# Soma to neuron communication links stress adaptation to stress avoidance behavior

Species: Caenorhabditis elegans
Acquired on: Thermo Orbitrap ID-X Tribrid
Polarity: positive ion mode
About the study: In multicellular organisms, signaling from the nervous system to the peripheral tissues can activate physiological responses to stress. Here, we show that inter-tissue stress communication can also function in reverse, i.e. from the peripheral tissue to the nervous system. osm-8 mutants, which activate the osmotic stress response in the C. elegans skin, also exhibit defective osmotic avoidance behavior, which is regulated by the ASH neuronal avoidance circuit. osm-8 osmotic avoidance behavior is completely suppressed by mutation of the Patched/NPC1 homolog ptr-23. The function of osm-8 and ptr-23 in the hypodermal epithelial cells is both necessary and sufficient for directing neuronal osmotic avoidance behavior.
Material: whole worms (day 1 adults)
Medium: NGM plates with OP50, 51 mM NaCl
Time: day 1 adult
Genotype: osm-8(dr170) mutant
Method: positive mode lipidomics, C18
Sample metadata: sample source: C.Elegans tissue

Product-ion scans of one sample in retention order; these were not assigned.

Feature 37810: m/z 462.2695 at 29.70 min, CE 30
50.2954 | 290
59.5995 | 326
67.3522 | 359
88.1122 | 999
93.3582 | 354
97.0649 | 619

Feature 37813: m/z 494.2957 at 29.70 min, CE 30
113.0598 | 913
187.9635 | 801
385.1332 | 999
454.4703 | 814

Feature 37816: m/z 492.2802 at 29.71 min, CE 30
59.0602 | 841
74.0964 | 999
88.1121 | 562
90.0359 | 643

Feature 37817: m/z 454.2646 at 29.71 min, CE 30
74.9945 | 738
88.1120 | 854
91.0565 | 780
91.8911 | 739
97.0648 | 999
219.0087 | 845
384.9637 | 741

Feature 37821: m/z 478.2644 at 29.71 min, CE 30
84.0451 | 502
88.1123 | 686
97.0642 | 821
99.0441 | 999
113.0601 | 637
186.0360 | 573
410.1130 | 490

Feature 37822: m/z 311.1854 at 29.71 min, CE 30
123.0411 | 999
123.0800 | 653
311.1870 | 708

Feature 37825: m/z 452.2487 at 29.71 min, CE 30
104.0892 | 805
132.9648 | 999
220.8257 | 789
408.4043 | 989

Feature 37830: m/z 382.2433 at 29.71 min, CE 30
123.7644 | 961
200.4947 | 913
267.1674 | 999

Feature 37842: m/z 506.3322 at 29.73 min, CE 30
88.1120 | 999
113.0605 | 611
123.0804 | 889
282.9829 | 464
452.8807 | 477

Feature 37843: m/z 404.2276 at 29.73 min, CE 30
50.1409 | 298
88.1120 | 999
93.7131 | 334
97.0649 | 360
126.3217 | 293
127.0289 | 289
265.5144 | 301

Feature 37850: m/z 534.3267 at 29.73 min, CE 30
59.0603 | 733
97.0648 | 999
97.9437 | 712
101.0322 | 695

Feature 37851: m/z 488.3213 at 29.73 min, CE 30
59.0877 | 370
88.1120 | 999
233.0103 | 334
235.9955 | 552

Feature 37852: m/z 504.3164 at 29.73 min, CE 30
88.1120 | 999
97.0646 | 959
99.0439 | 899
129.9772 | 757
215.8735 | 746

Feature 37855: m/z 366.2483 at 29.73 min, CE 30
61.7591 | 844
65.7009 | 871
123.0811 | 999
147.0963 | 813
150.8389 | 835

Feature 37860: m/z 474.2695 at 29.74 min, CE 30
74.0967 | 512
88.1121 | 999
97.8912 | 445
102.1277 | 497

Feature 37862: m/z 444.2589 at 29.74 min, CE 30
57.9731 | 337
88.1120 | 999
402.7309 | 399
422.6538 | 398

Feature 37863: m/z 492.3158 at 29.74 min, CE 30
57.0637 | 624
59.0603 | 920
74.0968 | 643
88.1122 | 999
99.0434 | 679
422.8459 | 754
436.9260 | 734

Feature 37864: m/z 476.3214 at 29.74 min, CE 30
52.8990 | 492
74.0962 | 571
77.0160 | 389
88.1124 | 999
176.9897 | 413
216.0109 | 523

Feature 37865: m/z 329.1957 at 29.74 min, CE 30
118.8567 | 994
163.8204 | 999
218.8518 | 934

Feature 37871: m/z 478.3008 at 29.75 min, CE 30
59.0603 | 734
97.0649 | 999
99.0442 | 959
113.0594 | 551
123.0801 | 525
219.9055 | 523
371.0591 | 550
386.0327 | 474

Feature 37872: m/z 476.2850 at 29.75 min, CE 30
59.0602 | 613
74.0961 | 630
88.1119 | 999
269.1401 | 379
339.8907 | 352
474.2503 | 361

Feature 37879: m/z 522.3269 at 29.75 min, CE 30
60.3314 | 650
63.8200 | 639
75.3393 | 739
97.0650 | 999
100.1918 | 629
214.4504 | 613
337.7311 | 758

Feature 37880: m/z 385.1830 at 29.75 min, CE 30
88.1119 | 999
97.0654 | 733
109.0644 | 794
123.0414 | 787
138.8742 | 596
246.9855 | 557

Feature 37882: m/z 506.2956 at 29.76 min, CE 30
59.0602 | 396
71.0633 | 373
73.9798 | 342
74.0964 | 377
88.1118 | 999
137.8892 | 328
491.5319 | 342

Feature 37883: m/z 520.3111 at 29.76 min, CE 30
59.4629 | 993
65.3134 | 899
103.5203 | 845
200.6513 | 924
332.3718 | 999

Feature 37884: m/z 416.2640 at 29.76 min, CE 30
74.0963 | 418
88.1120 | 999
102.1275 | 413
193.8309 | 364

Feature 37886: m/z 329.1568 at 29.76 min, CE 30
70.3424 | 770
109.0648 | 885
200.6765 | 738
329.1584 | 999

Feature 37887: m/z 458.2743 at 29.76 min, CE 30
64.0550 | 659
88.1120 | 999
316.7362 | 618
328.7021 | 686

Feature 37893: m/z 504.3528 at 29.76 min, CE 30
74.0961 | 429
77.8835 | 405
88.1119 | 999
123.0807 | 693
188.1036 | 443
204.1984 | 398
367.4258 | 479
399.2115 | 407

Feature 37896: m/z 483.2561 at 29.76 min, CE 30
60.7074 | 999
99.0444 | 921
110.5350 | 996

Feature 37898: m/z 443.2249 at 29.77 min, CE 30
63.9414 | 734
89.4466 | 905
129.2891 | 893
154.2655 | 875
260.3778 | 824
277.2041 | 999
331.6770 | 917

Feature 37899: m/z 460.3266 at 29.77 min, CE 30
62.9848 | 382
88.1123 | 999
102.1277 | 698
119.0853 | 458

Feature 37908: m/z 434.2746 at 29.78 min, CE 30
59.0604 | 439
74.0963 | 797
88.1121 | 999
99.0436 | 442
294.8525 | 406

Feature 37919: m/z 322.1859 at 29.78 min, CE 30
70.2326 | 878
76.3656 | 971
110.2359 | 999
128.0272 | 894
184.1655 | 935

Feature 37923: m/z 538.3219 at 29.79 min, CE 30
76.0176 | 739
115.8750 | 775
377.0190 | 756
446.3991 | 999

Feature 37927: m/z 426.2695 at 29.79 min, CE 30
78.8529 | 815
126.1779 | 852
150.3237 | 972
172.1697 | 887
262.9843 | 999
374.3180 | 838

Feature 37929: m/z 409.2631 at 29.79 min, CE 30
101.8685 | 568
123.0804 | 999
246.0135 | 566
247.9668 | 520

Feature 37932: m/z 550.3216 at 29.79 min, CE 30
60.6032 | 880
81.4336 | 695
109.8865 | 721
123.3755 | 685
128.0925 | 697
130.4786 | 688
152.2019 | 684
438.1094 | 999

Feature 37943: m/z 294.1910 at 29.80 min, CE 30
52.9678 | 742
88.0713 | 703
113.8930 | 999
151.7717 | 699

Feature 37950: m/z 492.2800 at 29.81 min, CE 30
59.0602 | 543
74.0965 | 458
88.1120 | 999
97.0643 | 585
97.8874 | 453
297.0768 | 517

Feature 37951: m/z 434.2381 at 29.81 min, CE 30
74.0964 | 999
88.1120 | 815
97.0646 | 606
123.0814 | 481
185.9025 | 452

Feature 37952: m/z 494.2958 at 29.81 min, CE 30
59.0600 | 974
159.1770 | 874
307.1849 | 808
329.1548 | 999

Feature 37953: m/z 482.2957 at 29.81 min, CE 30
77.4193 | 869
100.7545 | 782
123.3503 | 820
128.2701 | 795
164.2454 | 909
224.4294 | 817
227.0810 | 962
401.9309 | 977
407.5997 | 999

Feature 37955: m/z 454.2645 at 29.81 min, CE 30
56.1871 | 798
57.8005 | 782
103.4182 | 980
144.6976 | 999
202.3283 | 950
358.2402 | 882

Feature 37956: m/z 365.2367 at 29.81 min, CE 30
55.8523 | 803
59.0604 | 753
59.5057 | 821
61.2187 | 715
73.3624 | 744
104.9921 | 999

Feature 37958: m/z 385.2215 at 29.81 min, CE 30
94.9549 | 668
97.0643 | 697
109.0646 | 999
123.0416 | 730
210.0124 | 733
385.2264 | 954

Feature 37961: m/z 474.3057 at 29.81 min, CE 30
59.0604 | 999
74.0962 | 978
88.1115 | 893
257.1734 | 639
408.4742 | 575

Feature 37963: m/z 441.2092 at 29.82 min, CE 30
61.9354 | 999
110.2094 | 889
110.2206 | 855

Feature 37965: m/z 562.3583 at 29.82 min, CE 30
88.1118 | 999
97.0644 | 380
123.0792 | 380
156.0142 | 414
175.8603 | 442
284.3120 | 409

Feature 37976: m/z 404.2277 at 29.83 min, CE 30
74.0961 | 394
88.1119 | 999
97.0651 | 497
123.0811 | 294
131.0741 | 334
294.2984 | 273

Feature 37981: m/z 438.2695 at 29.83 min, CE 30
86.4116 | 959
91.3606 | 825
121.3218 | 869
160.8575 | 999
363.8341 | 927
